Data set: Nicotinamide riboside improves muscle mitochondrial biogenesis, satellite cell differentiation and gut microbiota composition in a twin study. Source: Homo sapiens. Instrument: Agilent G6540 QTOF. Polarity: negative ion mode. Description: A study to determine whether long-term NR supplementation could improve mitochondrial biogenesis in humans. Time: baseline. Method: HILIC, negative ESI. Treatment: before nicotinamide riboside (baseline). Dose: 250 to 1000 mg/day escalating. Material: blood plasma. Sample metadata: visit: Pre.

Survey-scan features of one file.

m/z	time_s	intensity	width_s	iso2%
490.997	631	8.5e2	10	-
226.994	631	8.5e2	24	-
484.990	632	7.5e2	11	-
368.995	633	8.7e2	4	-
376.993	633	1.0e3	6	-
444.980	633	8.9e2	9	-
564.994	633	7.7e2	6	-
554.998	634	7.9e2	16	-
683.009	634	7.6e2	4	-
481.003	635	9.1e2	5	-
180.974	635	8.2e2	21	-
318.986	636	1.1e3	8	-
247.000	637	8.1e2	5	-
418.997	638	8.3e2	11	-
342.986	638	7.9e2	3	-
637.000	638	7.9e2	8	-
570.996	638	7.8e2	5	-
522.995	638	7.7e2	7	-
406.996	638	8.5e2	3	-
294.985	639	1.1e3	23	-
454.999	639	7.8e2	18	-
468.994	639	8.1e2	14	-
256.985	639	7.6e2	12	-
392.999	640	8.5e2	5	-
423.000	640	8.2e2	10	-
684.989	641	7.9e2	6	-
488.997	643	7.5e2	14	-
532.996	645	9.3e2	7	-
382.999	645	9.1e2	16	-
388.993	645	8.2e2	7	-
473.003	646	8.9e2	9	-
699.001	648	8.2e2	8	-
344.983	649	9.4e2	9	-
517.000	649	7.6e2	9	-
643.003	650	8.7e2	18	-
438.999	650	8.5e2	8	-
368.992	651	9.0e2	3	-
570.998	651	8.6e2	7	-
551.004	652	9.2e2	13	-
679.001	652	9.1e2	10	-
454.995	652	9.2e2	9	-
536.995	653	1.2e3	6	-
368.987	653	9.1e2	4	-
488.991	653	8.0e2	9	-
527.001	653	7.7e2	7	-
432.994	653	9.2e2	13	-
478.996	653	9.1e2	10	-
307.000	653	8.9e2	19	-
727.008	653	8.8e2	12	-
684.995	653	7.7e2	5	-
594.992	654	9.3e2	10	-
259.000	654	8.7e2	8	-
574.999	654	8.5e2	17	-
530.994	654	7.9e2	15	-
320.997	654	7.7e2	15	-
440.994	655	1.0e3	11	-
486.999	655	9.5e2	6	-
250.992	655	7.6e2	6	-
502.995	655	9.8e2	12	-
389.001	655	9.7e2	4	-
851.001	655	8.8e2	4	-
614.998	655	8.6e2	15	-
354.991	655	8.1e2	12	-
314.994	656	1.0e3	7	-
392.992	656	1.0e3	12	-
384.993	656	9.4e2	14	-
336.994	656	9.2e2	16	-
528.991	656	8.9e2	7	-
382.999	656	8.4e2	7	-
514.997	656	8.1e2	9	-
280.985	656	8.0e2	15	-
557.000	656	7.7e2	10	-
394.989	657	1.2e3	17	-
745.001	657	9.0e2	18	-
354.998	657	8.7e2	9	-
318.991	658	1.1e3	6	-
446.999	658	9.0e2	5	-
236.980	658	8.9e2	21	-
680.997	658	8.7e2	17	-
672.998	658	8.4e2	10	-
757.000	658	7.6e2	7	-
348.994	658	1.0e3	19	-
687.001	658	9.5e2	17	-
735.007	658	8.5e2	21	-
721.006	658	8.3e2	17	-
701.002	659	1.1e3	10	-
423.004	659	1.1e3	4	-
526.992	659	1.0e3	3	-
226.995	659	9.3e2	4	-
296.996	659	8.3e2	17	-
338.997	659	8.2e2	2	-
302.990	659	8.1e2	14	-
759.005	659	7.8e2	19	-
272.995	659	7.7e2	6	-
616.997	660	1.0e3	26	-
683.000	660	9.9e2	5	-
428.999	660	9.8e2	7	-
497.000	660	9.6e2	24	-
676.996	660	9.0e2	6	-
558.999	660	8.8e2	5	-
520.994	660	8.2e2	15	-
484.999	660	1.1e3	11	-
438.996	660	1.1e3	18	-
669.001	660	9.7e2	11	-
444.990	660	9.3e2	13	-
795.003	660	9.0e2	7	-
557.002	660	8.9e2	7	-
230.988	660	8.8e2	21	-
386.992	660	8.4e2	19	-
821.007	660	7.9e2	6	-
260.998	660	7.6e2	11	-
632.998	661	1.1e3	20	-
857.005	661	1.0e3	13	-
688.999	661	9.6e2	14	-
719.004	661	9.3e2	14	-
380.999	661	8.3e2	10	-
590.999	661	8.1e2	17	-
889.002	661	8.0e2	6	-
410.995	661	7.6e2	6	-
953.014	661	7.6e2	18	-
486.998	661	1.1e3	13	-
366.997	661	9.8e2	17	-
585.002	661	9.7e2	7	-
709.003	661	8.8e2	15	-
493.001	661	8.8e2	22	-
437.002	661	8.6e2	6	-
322.989	661	7.9e2	10	-
282.999	661	7.8e2	6	-
503.000	662	1.1e3	7	-
316.990	662	1.1e3	13	-
715.000	662	9.6e2	24	-
378.998	662	9.4e2	18	-
709.012	662	9.1e2	5	-
635.002	662	8.9e2	9	-
414.998	662	8.9e2	9	-
717.001	662	8.2e2	19	-
238.997	662	7.9e2	9	-
480.998	663	9.4e2	17	-
783.002	663	9.3e2	26	-
560.999	663	9.3e2	16	-
558.993	663	9.1e2	5	-
957.007	663	8.3e2	7	-
512.999	663	1.1e3	21	-
657.001	663	1.1e3	14	-
398.996	663	9.7e2	24	-
533.001	664	1.1e3	24	-
615.003	664	1.1e3	7	-
386.997	664	1.0e3	7	-
526.999	664	1.0e3	4	-
474.997	664	1.0e3	13	-
542.996	664	9.8e2	10	-
412.992	664	9.7e2	3	-
636.998	664	9.4e2	26	-
601.002	664	9.4e2	19	-
402.993	664	9.4e2	18	-
750.996	664	9.2e2	5	-
883.012	664	9.2e2	21	-
813.009	664	9.0e2	23	-
404.994	664	9.0e2	13	-
682.994	664	8.8e2	7	-
646.995	664	8.4e2	6	-
851.012	664	8.2e2	18	-
739.009	664	7.9e2	4	-
529.000	664	1.2e3	32	-
606.997	664	1.0e3	23	-
797.003	664	9.8e2	29	-
638.992	664	8.1e2	6	-
322.994	665	1.1e3	37	-
661.000	665	1.0e3	21	-
837.005	665	9.1e2	14	-
259.000	665	7.8e2	10	-
548.996	666	1.1e3	27	-
556.993	666	1.0e3	9	-
699.001	666	9.8e2	14	-
494.995	666	9.0e2	14	-
274.994	666	8.9e2	13	-
252.991	666	8.4e2	9	-
959.018	666	7.9e2	4	-
602.998	666	9.8e2	19	-
817.012	666	8.9e2	14	-
905.008	666	8.6e2	86	-
849.005	666	8.0e2	15	-
847.004	666	7.6e2	43	-
380.994	667	1.1e3	6	-
394.986	667	1.1e3	6	-
344.992	667	1.1e3	13	-
692.999	667	9.7e2	10	-
712.993	667	9.2e2	6	-
807.010	667	8.0e2	9	-
651.006	667	7.8e2	6	-
578.998	667	1.2e3	29	-
536.999	667	1.2e3	15	-
466.995	667	1.1e3	18	-
627.001	667	1.1e3	21	-
552.996	667	1.1e3	12	-
392.986	667	9.9e2	4	-
877.004	667	9.5e2	28	-
518.997	667	9.4e2	14	-
526.999	667	9.4e2	4	-
284.997	667	8.7e2	7	-
828.998	667	8.1e2	5	-
943.005	667	7.7e2	35	-
208.985	667	7.7e2	9	-
649.001	668	1.2e3	34	-
572.996	668	1.2e3	25	-
562.998	668	1.1e3	31	-
510.997	668	1.0e3	26	-
650.998	668	1.0e3	18	-
538.999	668	1.0e3	8	-
713.004	668	9.5e2	37	-
729.001	668	9.5e2	27	-
787.003	668	9.4e2	40	-
855.007	668	9.1e2	23	-
310.994	668	8.5e2	17	-
302.989	668	8.4e2	6	-
881.007	668	8.2e2	16	-
836.998	668	7.6e2	3	-
622.999	669	1.1e3	30	-
452.995	669	1.1e3	28	-
352.991	669	1.0e3	7	-
694.992	669	1.0e3	8	-
644.999	669	1.0e3	14	-
733.005	669	8.9e2	21	-
808.995	669	8.2e2	7	-
176.998	669	7.9e2	18	-
708.993	669	7.7e2	5	-
803.006	669	1.0e3	5	-
769.004	669	9.8e2	39	-
863.007	669	9.4e2	26	-
292.987	669	9.4e2	17	-
328.988	669	9.1e2	5	-
680.995	669	9.0e2	4	-
889.008	669	8.8e2	40	-
792.997	669	8.8e2	10	-
821.004	669	7.8e2	18	-
1017.010	669	7.8e2	27	-
420.997	670	1.2e3	23	-
632.994	670	1.1e3	6	-
753.006	670	1.1e3	16	-
755.005	670	9.4e2	57	-
801.004	670	9.3e2	37	-
291.006	670	9.3e2	5	-
873.002	670	8.9e2	26	-
865.007	670	7.5e2	24	-
446.995	671	1.1e3	19	-
320.999	671	1.1e3	9	-
691.002	671	9.4e2	21	-
771.007	671	8.8e2	23	-
334.987	671	8.2e2	9	-
795.000	671	1.0e3	17	-
247.001	671	1.0e3	6	-
246.982	671	9.4e2	10	-
909.009	671	8.2e2	15	-
464.998	672	1.2e3	28	-
296.997	672	1.1e3	10	-
392.993	672	1.1e3	9	-
334.992	672	1.1e3	26	-
584.997	672	1.0e3	35	-
791.005	672	9.7e2	45	-
364.989	672	8.8e2	9	-
869.009	672	7.5e2	12	-
502.993	672	1.2e3	21	-
668.999	672	1.1e3	9	-
700.998	672	1.0e3	9	-
586.997	672	1.0e3	13	-
757.008	672	8.5e2	28	-
923.015	672	8.4e2	15	-
839.004	672	8.2e2	47	-
949.003	672	7.8e2	21	-
192.991	672	7.8e2	6	-
342.990	673	1.2e3	17	-
372.996	673	1.2e3	37	-
544.994	673	1.1e3	29	-
573.000	673	1.1e3	12	-
775.002	673	9.4e2	14	-
242.988	673	8.7e2	13	-
463.000	673	8.5e2	5	-
853.003	673	8.0e2	24	-
837.012	674	1.1e3	6	-
654.999	674	1.1e3	65	-
635.002	674	9.6e2	5	-
643.002	674	9.0e2	7	-
831.009	674	8.5e2	20	-
614.996	674	1.1e3	12	-
531.000	674	1.1e3	4	-
603.000	674	1.1e3	24	-
731.003	674	1.0e3	45	-
312.991	674	1.0e3	28	-
474.989	674	9.9e2	5	-
647.000	674	9.6e2	20	-
330.998	674	9.2e2	9	-
449.001	674	9.0e2	6	-
759.003	674	8.2e2	31	-
874.995	674	8.0e2	9	-
845.001	674	7.8e2	18	-
913.007	674	7.5e2	26	-
274.990	675	1.1e3	6	-
725.004	675	1.1e3	38	-
514.999	675	1.1e3	19	-
567.002	675	1.1e3	31	-
597.000	675	1.1e3	31	-
651.006	675	1.1e3	9	-
684.999	675	1.1e3	33	-
256.987	675	1.0e3	21	-
262.994	675	9.7e2	28	-
667.000	675	9.6e2	26	-
931.002	675	8.4e2	15	-
827.001	675	8.4e2	13	-
240.990	675	7.9e2	24	-
859.010	675	7.9e2	23	-
383.001	675	1.2e3	9	-
444.994	675	1.1e3	9	-
484.996	675	1.1e3	14	-
720.995	675	1.0e3	12	-
719.002	675	1.0e3	64	-
674.998	675	9.5e2	26	-
777.003	675	8.8e2	23	-
476.986	675	8.6e2	10	-
929.006	675	8.0e2	34	-
896.998	675	7.7e2	21	-
348.996	676	1.0e3	4	-
640.997	676	1.0e3	20	-
625.001	676	9.9e2	17	-
362.994	676	9.1e2	20	-
537.004	676	9.0e2	4	-
494.990	676	8.8e2	4	-
867.011	676	8.2e2	16	-
246.983	676	8.1e2	10	-
843.006	676	8.0e2	38	-
670.997	677	1.1e3	12	-
701.001	677	1.0e3	20	-
608.996	677	9.6e2	35	-
868.997	677	7.7e2	6	-
901.008	677	7.6e2	20	-
182.988	677	7.6e2	13	-
320.997	677	1.1e3	41	-
879.002	677	1.1e3	7	-
338.992	677	1.1e3	10	-
570.998	677	1.1e3	38	-
576.997	677	1.1e3	42	-
723.001	677	9.8e2	32	-
809.005	677	9.3e2	34	-
460.998	678	1.1e3	24	-
378.993	678	1.1e3	14	-
634.995	678	1.1e3	19	-
448.996	678	1.1e3	29	-
304.990	678	8.4e2	5	-
637.002	678	1.1e3	13	-
334.996	678	1.1e3	7	-
513.006	678	1.1e3	2	-
589.000	678	1.0e3	15	-
366.990	678	9.6e2	5	-
693.004	678	9.3e2	53	-
941.007	678	8.7e2	20	-
633.007	678	8.5e2	4	-
899.004	678	7.9e2	29	-
903.008	678	7.7e2	56	-
450.995	679	1.2e3	26	-
536.996	679	1.1e3	12	-
476.994	679	1.0e3	4	-
733.005	679	1.0e3	9	-
837.011	679	7.9e2	4	-
486.997	680	1.1e3	13	-
546.996	680	1.1e3	8	-
747.004	680	1.1e3	61	-
761.004	680	1.0e3	56	-
677.001	680	9.9e2	30	-
583.002	680	9.9e2	4	-
771.009	680	9.7e2	4	-
767.002	680	9.5e2	28	-
703.004	680	9.5e2	42	-
659.002	680	8.9e2	9	-
266.989	680	8.6e2	10	-
851.008	680	8.4e2	21	-
816.996	680	8.2e2	6	-
717.005	680	8.1e2	9	-
731.011	680	8.1e2	9	-
783.016	680	7.9e2	4	-
915.006	680	7.7e2	6	-
412.997	680	1.1e3	28	-
291.003	680	1.1e3	6	-
707.001	680	1.0e3	34	-
601.003	680	1.0e3	9	-
494.996	680	1.0e3	15	-
575.001	680	9.0e2	24	-
330.990	680	8.9e2	6	-
192.990	680	7.9e2	13	-
594.999	681	1.1e3	39	-
596.995	681	1.0e3	7	-
645.003	681	9.8e2	15	-
274.996	681	8.7e2	7	-
416.996	682	1.2e3	37	-
545.002	682	1.1e3	6	-
444.991	682	1.1e3	4	-
697.004	682	1.0e3	37	-
398.989	682	9.8e2	7	-
883.006	682	9.1e2	37	-
753.003	682	9.1e2	18	-
677.007	682	8.7e2	7	-
827.015	682	8.6e2	7	-
